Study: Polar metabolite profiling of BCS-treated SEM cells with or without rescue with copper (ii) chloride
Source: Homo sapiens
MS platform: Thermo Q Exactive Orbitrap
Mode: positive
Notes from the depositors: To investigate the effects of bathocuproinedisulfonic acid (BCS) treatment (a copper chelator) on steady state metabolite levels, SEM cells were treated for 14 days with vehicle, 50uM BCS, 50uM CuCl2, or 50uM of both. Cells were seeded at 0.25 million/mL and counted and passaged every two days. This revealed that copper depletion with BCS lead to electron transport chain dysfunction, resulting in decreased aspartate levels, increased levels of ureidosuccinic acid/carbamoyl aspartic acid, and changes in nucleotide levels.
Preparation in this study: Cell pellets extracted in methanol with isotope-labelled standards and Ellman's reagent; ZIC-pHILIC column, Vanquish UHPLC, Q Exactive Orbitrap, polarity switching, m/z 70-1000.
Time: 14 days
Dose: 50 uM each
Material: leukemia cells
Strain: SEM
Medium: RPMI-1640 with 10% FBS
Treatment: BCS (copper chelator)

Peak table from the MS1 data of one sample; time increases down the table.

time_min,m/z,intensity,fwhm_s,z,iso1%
4.38,245.077,8.7e4,22,-,-
4.38,484.254,8.2e4,15,-,-
4.38,107.386,7.0e4,35,-,-
4.38,191.143,6.6e4,28,-,-
4.41,217.082,1.3e5,20,-,-
4.41,372.318,8.9e4,10,-,-
4.41,295.210,8.9e4,25,-,-
4.41,144.102,8.1e4,32,-,-
4.41,287.221,6.8e4,13,-,-
4.41,161.107,6.6e4,10,-,-
4.41,191.027,6.6e4,19,-,-
4.43,414.027,5.2e5,32,-,-
4.43,461.205,9.9e4,10,-,-
4.43,293.175,7.8e4,15,-,-
4.43,314.146,7.6e4,35,-,-
4.45,199.983,4.4e5,87,-,-
4.45,136.062,2.3e5,17,-,-
4.45,144.079,1.7e5,10,-,-
4.45,844.941,1.2e5,70,-,-
4.45,139.086,8.4e4,13,-,-
4.48,147.076,2.4e5,23,-,-
4.48,139.050,2.2e5,17,-,-
4.48,194.052,1.2e5,29,-,-
4.48,203.055,1.0e5,12,-,-
4.48,228.123,7.8e4,13,-,-
4.48,132.102,7.6e4,26,-,-
4.48,126.091,7.5e4,12,-,-
4.48,131.070,6.8e4,23,-,-
4.50,119.086,1.5e5,10,-,-
4.50,127.032,1.2e5,19,-,-
4.50,103.131,8.6e4,74,-,-
4.50,356.167,7.3e4,12,-,-
4.53,218.139,1.6e5,19,-,-
4.53,184.097,1.1e5,74,-,-
4.53,200.092,1.0e5,12,-,-
4.53,337.012,8.0e4,31,-,-
4.53,202.017,7.8e4,16,-,-
4.55,151.096,3.6e5,58,-,-
4.55,199.071,1.1e5,99,-,-
4.55,182.081,1.1e5,15,-,-
